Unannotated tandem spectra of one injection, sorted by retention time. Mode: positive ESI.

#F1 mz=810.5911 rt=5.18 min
Ion m/z          INTENSITY [%]
184.073          10
557.163          4
616.175          100
623.501          9
624.506          15
625.509          73
728.522          42
752.522          6
810.594          33

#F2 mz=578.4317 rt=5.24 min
Ion m/z          INTENSITY [%]
59.063           39
163.150          1
239.234          3
243.210          1
369.201          3
369.344          15
369.378          5
549.353          3
549.484          49
575.254          4
575.407          2
575.502          58
576.602          2
578.432          100

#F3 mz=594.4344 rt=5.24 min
Ion m/z          INTENSITY [%]
59.064           3
369.350          7
549.486          32
575.499          30
578.435          100
594.443          5

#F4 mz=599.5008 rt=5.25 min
Ion m/z          INTENSITY [%]
133.103          1
203.179          1
239.239          1
269.230          1
313.272          10
343.262          1
369.352          4
369.373          1
549.483          12
558.365          1
575.506          12
578.356          1
578.431          34
594.213          1
594.438          3
594.529          2
599.497          100

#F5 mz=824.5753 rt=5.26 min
Ion m/z          INTENSITY [%]
184.073          14
441.983          1
599.499          2
616.173          1
617.180          2
617.451          2
618.002          5
618.180          4
625.507          1
626.509          1
641.513          1
741.466          1
766.530          1
782.531          1
800.525          14
800.573          10
806.562          3
811.535          1
811.602          5
812.030          2
812.208          4
824.579          100

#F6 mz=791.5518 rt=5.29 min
Ion m/z          INTENSITY [%]
184.073          7
313.274          9
599.503          100
650.522          4
701.559          19
784.510          77
784.577          38
791.541          27

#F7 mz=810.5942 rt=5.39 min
Ion m/z          INTENSITY [%]
184.073          2
339.289          5
340.358          4
616.175          40
625.518          100
669.486          24

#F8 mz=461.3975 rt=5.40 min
Ion m/z          INTENSITY [%]
149.023          11
165.093          5
177.091          8
191.144          2
195.034          11
253.086          8
254.256          3
289.178          4
307.198          10
331.332          10
349.344          17
366.373          100
405.352          2
419.357          5
429.370          7
447.345          26
447.376          14
461.400          16

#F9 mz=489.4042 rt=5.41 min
Ion m/z          INTENSITY [%]
59.063           52
153.053          1
167.069          3
177.092          3
195.035          2
237.085          1
283.976          1
307.300          1
331.345          1
349.347          2
363.329          2
366.370          35
369.347          1
373.351          4
387.320          1
405.372          1
411.354          2
419.327          4
419.353          15
428.357          3
428.391          1
429.373          8
431.352          1
431.366          1
433.341          2
433.366          2
433.385          1
437.353          1
437.373          1
447.351          13
447.399          1
461.357          8
461.394          15
461.456          1
479.372          8
489.404          100

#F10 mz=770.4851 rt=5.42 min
Ion m/z          INTENSITY [%]
184.072          23
195.001          2
571.468          5
617.511          6
704.521          27
711.534          2
712.493          5
758.461          2
758.566          100

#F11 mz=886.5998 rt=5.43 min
Ion m/z          INTENSITY [%]
184.073          8
339.287          4
387.288          3
626.519          7
701.547          3
782.564          5
800.526          3
800.582          2
828.553          100
840.578          11

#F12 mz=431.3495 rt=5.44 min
Ion m/z          INTENSITY [%]
137.095          6
149.096          13
151.074          4
159.117          5
163.111          18
164.114          6
165.091          98
166.094          28
167.070          8
167.096          10
173.095          5
173.133          5
175.111          8
177.092          17
177.126          5
178.094          4
187.111          5
189.127          4
190.098          4
191.106          18
192.108          5
195.035          37
201.129          6
203.106          7
205.121          16
206.124          5
215.143          4
219.137          7
233.153          4
237.083          62
247.168          4
401.346          5
403.350          6
411.366          5
413.362          4
429.373          100

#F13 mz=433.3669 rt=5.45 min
Ion m/z          INTENSITY [%]
165.091          6
166.094          8
167.071          3
167.096          4
179.095          2
195.035          11
206.125          3
237.083          13
289.290          2
307.299          3
413.377          2
429.375          9
431.379          100
433.368          17

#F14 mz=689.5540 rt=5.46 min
Ion m/z          INTENSITY [%]
184.073          49
469.365          10
575.504          21
671.551          1
689.559          100

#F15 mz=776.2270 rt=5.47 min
Ion m/z          INTENSITY [%]
184.072          23
223.069          3
297.078          2
341.021          4
355.067          9
359.022          2
371.104          16
429.093          4
445.114          4
445.126          2
503.096          2
503.116          3
519.146          2
575.456          2
575.507          42
579.551          3
593.451          2
623.480          3
628.560          3
689.517          3
689.555          23
701.554          33
706.541          4
711.528          4
717.428          2
741.201          7
747.514          4
764.487          3
764.522          9
764.548          5
769.493          12
769.541          18
769.584          5
770.118          3
772.551          100
776.232          23

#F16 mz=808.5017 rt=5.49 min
Ion m/z          INTENSITY [%]
184.072          12
601.515          36
614.184          3
623.500          5
625.524          2
645.488          100
667.472          3
754.537          50
786.509          80
786.587          29
808.494          15

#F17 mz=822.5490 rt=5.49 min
Ion m/z          INTENSITY [%]
184.073          12
601.520          4
614.186          2
623.503          3
637.519          83
645.487          15
667.470          2
754.541          8
758.571          7
786.514          13
786.565          2
786.600          4
808.501          6
808.572          18
816.551          45
816.624          3
822.537          100

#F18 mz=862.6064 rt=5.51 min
Ion m/z          INTENSITY [%]
184.073          16
651.531          2
804.555          100
854.571          26
862.607          21

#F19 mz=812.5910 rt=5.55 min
Ion m/z          INTENSITY [%]
184.073          26
627.529          9
754.538          100
780.555          49
812.587          33

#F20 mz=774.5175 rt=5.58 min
Ion m/z          INTENSITY [%]
184.073          15
383.255          3
385.274          2
589.517          73
601.513          2
602.521          18
633.485          100
716.526          4

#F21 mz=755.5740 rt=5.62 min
Ion m/z          INTENSITY [%]
184.073          100
185.076          15
547.472          3
569.455          14
692.521          6
693.442          17
719.569          28
752.520          93
753.151          6

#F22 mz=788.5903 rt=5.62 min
Ion m/z          INTENSITY [%]
184.073          19
593.452          4
621.486          16
647.500          15
717.449          4
730.536          100
755.540          6
762.505          13
776.519          28
788.590          40

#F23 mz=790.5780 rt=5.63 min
Ion m/z          INTENSITY [%]
184.073          21
601.520          4
621.484          7
647.500          21
649.511          4
730.537          100
731.537          5
732.543          20
755.536          2
762.510          6
776.521          10
788.524          15
788.588          22

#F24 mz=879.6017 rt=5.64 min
Ion m/z          INTENSITY [%]
184.073          100
185.076          9
601.527          7
602.521          8
695.486          6
804.550          28
818.495          6
819.491          11

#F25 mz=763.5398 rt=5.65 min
Ion m/z          INTENSITY [%]
578.519          5
597.487          24
621.485          9
622.490          100
627.530          5
738.510          24

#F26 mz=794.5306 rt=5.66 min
Ion m/z          INTENSITY [%]
184.073          20
387.289          5
609.523          2
622.488          4
763.512          4
768.553          100

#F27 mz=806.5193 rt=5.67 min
Ion m/z          INTENSITY [%]
184.073          100
185.076          11
186.077          3
619.468          25
743.458          21
802.537          85
804.013          6

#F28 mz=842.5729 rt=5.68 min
Ion m/z          INTENSITY [%]
184.073          19
784.566          4
805.558          2
806.564          100
842.569          29

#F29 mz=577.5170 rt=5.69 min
Ion m/z          INTENSITY [%]
137.095          1
145.098          1
149.097          3
159.077          1
165.090          3
173.133          1
177.088          7
187.146          1
189.166          1
191.143          2
195.039          1
205.122          1
219.207          1
233.147          1
233.161          1
237.223          1
239.237          1
247.184          1
257.189          1
265.257          2
267.280          1
275.204          1
289.213          1
317.249          1
317.297          2
359.298          2
373.312          2
401.355          1
401.378          1
429.372          28
489.349          1
489.392          25
489.447          2
577.518          100

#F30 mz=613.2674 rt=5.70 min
Ion m/z          INTENSITY [%]
239.235          3
429.373          12
489.392          12
577.514          100
613.271          25

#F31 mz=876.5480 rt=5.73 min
Ion m/z          INTENSITY [%]
184.074          89
520.343          2
693.482          4
817.478          3
818.575          2
830.568          100
876.552          25

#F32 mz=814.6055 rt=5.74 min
Ion m/z          INTENSITY [%]
184.073          16
718.538          11
756.554          100
784.577          13
814.604          20

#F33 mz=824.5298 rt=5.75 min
Ion m/z          INTENSITY [%]
184.073          20
639.533          41
756.552          100
760.571          3
766.547          3
784.577          3
814.523          2
814.553          3
814.601          8
818.569          99

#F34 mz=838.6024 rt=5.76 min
Ion m/z          INTENSITY [%]
184.073          9
639.534          2
651.534          13
652.538          22
653.541          100
780.555          68
824.553          3

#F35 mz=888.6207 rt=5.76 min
Ion m/z          INTENSITY [%]
184.073          11
653.543          5
780.556          3
830.568          100
838.554          2
888.623          18

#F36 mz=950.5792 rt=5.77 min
Ion m/z          INTENSITY [%]
184.073          21
628.535          2
756.555          97
830.569          100
888.624          9
950.582          29

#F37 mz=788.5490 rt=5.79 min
Ion m/z          INTENSITY [%]
184.072          21
185.075          4
186.076          3
603.533          34
647.501          41
730.536          6
758.563          5
759.564          100
788.539          85

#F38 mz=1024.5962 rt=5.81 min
Ion m/z          INTENSITY [%]
184.073          12
603.535          3
651.532          29
830.569          100
852.559          4
880.584          45
911.572          8
928.539          6
1024.600         27

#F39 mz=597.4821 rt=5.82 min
Ion m/z          INTENSITY [%]
131.084          1
135.126          6
137.129          1
147.118          6
157.106          3
237.226          6
311.256          12
311.266          2
597.489          100

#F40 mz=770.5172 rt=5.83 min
Ion m/z          INTENSITY [%]
184.072          13
185.075          3
385.273          3
577.518          100
597.490          5
738.511          4
749.529          5
766.555          9

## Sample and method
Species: Rattus norvegicus
Preparation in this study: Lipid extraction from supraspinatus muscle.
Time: 60 days after surgery
Material: supraspinatus muscle
Health: rotator cuff tear
Setting: right shoulder
Data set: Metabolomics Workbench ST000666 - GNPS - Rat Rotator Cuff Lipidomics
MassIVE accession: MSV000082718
